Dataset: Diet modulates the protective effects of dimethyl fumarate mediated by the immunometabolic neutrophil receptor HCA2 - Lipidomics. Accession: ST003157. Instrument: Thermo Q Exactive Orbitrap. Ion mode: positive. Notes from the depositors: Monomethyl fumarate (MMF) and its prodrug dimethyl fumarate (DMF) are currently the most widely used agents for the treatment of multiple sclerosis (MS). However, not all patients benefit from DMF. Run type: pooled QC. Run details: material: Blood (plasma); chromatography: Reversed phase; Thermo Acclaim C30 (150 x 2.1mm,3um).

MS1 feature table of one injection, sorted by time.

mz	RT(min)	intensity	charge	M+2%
512.9158	14.57	1.2e5	-	-
1484.9197	14.61	4.7e5	1	30
986.7206	14.61	4.5e5	1	-
640.6235	14.61	3.5e5	1	-
889.6389	14.61	3.1e5	1	-
1501.9462	14.61	2.1e5	-	-
680.4808	14.61	1.4e5	-	-
617.5114	14.63	5.0e6	1	9
821.6503	14.63	1.1e6	-	-
577.5182	14.63	9.8e5	1	9
612.5560	14.63	7.0e5	1	10
730.5744	14.63	4.6e5	1	-
792.6316	14.63	3.7e5	-	-
1147.9821	14.63	3.6e5	1	34
1506.9009	14.63	2.5e5	1	-
957.6270	14.63	1.4e5	-	-
313.2732	14.63	1.3e5	-	-
617.5863	14.66	6.2e5	1	-
816.6091	14.66	2.4e5	1	-
564.4980	14.66	2.4e5	1	-
850.5706	14.66	1.9e5	-	-
833.6396	14.66	1.7e5	1	-
665.5869	14.66	1.6e5	1	-
972.7341	14.66	1.3e5	1	-
994.7168	14.66	1.1e5	-	-
806.6055	14.68	1.2e6	1	-
339.2891	14.68	3.0e5	1	-
828.5886	14.68	2.8e5	1	-
1173.9999	14.68	2.2e5	1	32
838.5928	14.68	2.2e5	1	-
854.6622	14.68	1.2e5	-	-
393.2976	14.68	1.2e5	-	-
774.6368	14.71	2.5e6	1	12
850.6678	14.71	1.8e6	1	13
638.5718	14.71	1.4e6	1	10
603.5347	14.71	1.4e6	1	9
1163.9779	14.71	1.3e6	1	31
667.5273	14.71	6.0e5	1	13
1228.0295	14.71	3.9e5	1	40
659.5014	14.71	2.6e5	1	-
860.5760	14.71	1.6e5	1	-
662.5722	14.71	1.5e5	-	-
569.4538	14.71	1.2e5	-	-
1244.0251	14.74	3.6e6	1	37
649.4805	14.74	2.5e6	1	14
411.3468	14.74	1.5e6	1	4
439.3782	14.74	1.2e6	1	6
1254.0454	14.74	1.1e6	1	34
656.5825	14.74	9.8e5	1	9
701.4942	14.74	2.0e5	1	-
698.5933	14.78	1.3e5	-	-
669.5778	14.80	3.8e5	1	24
802.5741	14.80	3.4e5	1	-
824.5542	14.80	2.1e5	1	-
892.5416	14.80	1.2e5	-	-
780.5901	14.84	1.3e6	1	-
828.6446	14.87	5.4e5	1	-
798.6373	14.87	5.2e5	1	-
796.6185	14.87	4.8e5	1	-
935.5911	14.87	4.0e5	-	-
563.4433	14.87	3.2e5	1	-
1056.6178	14.87	2.4e5	1	-
1030.6022	14.87	2.2e5	-	-
1192.5934	14.87	1.7e5	-	-
770.6030	14.87	1.6e5	-	-
1311.5783	14.87	1.3e5	-	-
1039.6283	14.91	1.8e6	1	17
846.6332	14.91	1.6e6	1	-
851.6375	14.91	1.4e6	1	27
836.1664	14.91	9.3e5	1	-
1242.0038	14.91	9.3e5	2	-
776.5917	14.91	5.8e5	1	19
835.5995	14.91	5.0e5	1	-
517.4611	14.91	4.9e5	-	-
813.7490	14.91	4.7e5	-	-
961.6113	14.91	4.3e5	-	-
1446.1828	14.91	4.2e5	1	68
985.6572	14.91	4.1e5	1	-
795.6743	14.91	3.6e5	1	-
1189.6202	14.91	2.8e5	1	-
872.6506	14.91	2.8e5	1	-
1309.9941	14.91	2.7e5	2	-
897.6353	14.91	2.4e5	-	-
703.5482	14.91	2.3e5	1	-
780.5518	14.91	2.3e5	1	-
666.5665	14.91	2.2e5	-	-
914.6197	14.91	2.1e5	-	-
1005.6309	14.91	1.9e5	-	-
1040.1313	14.91	1.9e5	-	-
972.1427	14.91	1.7e5	-	-
1165.5753	14.91	1.7e5	1	-
963.6152	14.91	1.6e5	1	81
1151.8302	14.91	1.6e5	-	-
966.6274	14.91	1.4e5	-	-
871.7362	14.91	1.4e5	-	-
369.3510	14.91	1.3e5	-	-
820.6183	14.91	1.3e5	-	-
978.6020	14.91	1.3e5	-	-
795.6102	14.91	1.2e5	-	-
1648.3422	14.93	4.7e6	1	62
1506.9008	14.93	4.5e6	1	37
1501.9461	14.93	3.8e6	1	42
971.6410	14.93	2.3e6	1	19
876.6833	14.93	1.1e6	1	22
920.6434	14.93	1.1e6	1	20
1107.6160	14.93	1.0e6	1	17
1626.3600	14.93	1.0e6	1	56
893.6243	14.93	7.7e5	1	43
917.6690	14.93	6.2e5	1	15
775.9355	14.93	6.2e5	2	-
1182.2746	14.93	5.8e5	2	-
988.6317	14.93	5.6e5	1	32
1528.8799	14.93	5.0e5	1	47
1716.3319	14.93	4.6e5	1	-
1275.9974	14.93	4.3e5	2	-
1578.1237	14.93	4.3e5	-	-
1589.1150	14.93	4.2e5	2	-
1053.6446	14.93	4.1e5	1	-
872.7328	14.93	3.9e5	1	-
467.4090	14.93	3.8e5	-	-
1344.4869	14.93	3.6e5	-	-
962.7187	14.93	3.2e5	-	-
1121.6320	14.93	3.1e5	1	-
1466.9057	14.93	2.9e5	1	-
1284.9952	14.93	2.8e5	-	-
1216.2689	14.93	2.8e5	2	-
1171.2838	14.93	2.7e5	2	-
1596.8682	14.93	2.7e5	1	-
869.6576	14.93	2.6e5	2	-
1180.6696	14.93	2.5e5	1	-
937.6479	14.93	2.4e5	2	-
1378.4801	14.93	2.4e5	-	-
1202.6522	14.93	2.1e5	1	-
1250.7635	14.93	2.1e5	-	-
898.6667	14.93	1.9e5	1	-
850.6298	14.93	1.8e5	-	-
913.6089	14.93	1.6e5	-	-
1158.6864	14.93	1.6e5	1	-
1344.9892	14.93	1.5e5	-	-
927.6221	14.93	1.5e5	-	-
1033.6118	14.93	1.5e5	1	-
1175.6048	14.97	5.5e5	1	27
744.6260	14.97	3.3e5	1	-
1097.5867	14.97	3.2e5	-	-
1029.5990	14.97	3.0e5	-	-
904.1536	14.97	2.9e5	-	-
1243.5894	14.97	2.7e5	1	-
1124.6046	14.97	2.6e5	1	-
591.5704	14.97	2.1e5	-	-
864.6456	14.97	1.9e5	-	-
1193.5985	14.97	1.2e5	-	-
755.2476	15.02	9.7e5	1	66
639.4379	15.02	8.1e5	1	-
585.4298	15.02	6.9e5	1	-
431.3881	15.02	5.5e5	1	-
732.5888	15.02	3.9e5	1	-
429.3722	15.02	3.0e5	-	-
642.5792	15.02	2.5e5	-	-
808.6205	15.02	2.4e5	-	-
602.5868	15.02	1.4e5	-	-
980.5931	15.02	1.3e5	1	-
782.6499	15.02	1.3e5	-	-
814.2998	15.02	1.3e5	-	-
1179.5891	15.02	1.3e5	-	-
838.6293	15.06	1.7e6	1	-
659.5228	15.06	6.9e5	1	12
654.5668	15.06	3.2e5	1	-
667.6021	15.06	1.8e5	1	-
670.5455	15.06	1.5e5	-	-
812.6152	15.08	1.8e6	-	-
906.6180	15.08	4.6e5	1	18
880.6020	15.08	3.9e5	1	-
616.5642	15.08	3.0e5	1	-
794.6424	15.08	2.1e5	-	-
890.6638	15.08	1.8e5	-	-
603.5344	15.08	1.6e5	-	-
643.5276	15.12	6.2e5	-	-
638.5726	15.12	2.0e5	1	-
576.5711	15.12	1.4e5	1	-
1281.8388	15.12	1.3e5	1	-
1098.5906	15.12	1.3e5	1	-
819.6949	15.15	2.4e5	1	-
756.5913	15.18	3.7e5	1	-
854.6695	15.18	2.1e5	1	-
891.6578	15.18	2.0e5	-	-
750.5762	15.18	1.4e5	1	-
894.5608	15.18	1.4e5	-	-
959.6427	15.18	1.3e5	1	-
844.6700	15.18	1.3e5	-	-
825.6227	15.18	1.2e5	1	-
877.6393	15.21	2.2e6	1	14
782.6077	15.21	1.6e6	1	13
945.6272	15.21	7.4e5	1	16
1013.6145	15.21	5.1e5	1	25
641.5873	15.21	4.4e5	1	-
1081.6015	15.21	3.9e5	1	19
804.5879	15.21	3.5e5	1	-
826.5691	15.21	2.7e5	1	19
1149.5911	15.21	2.2e5	1	-
962.6170	15.21	2.0e5	-	-
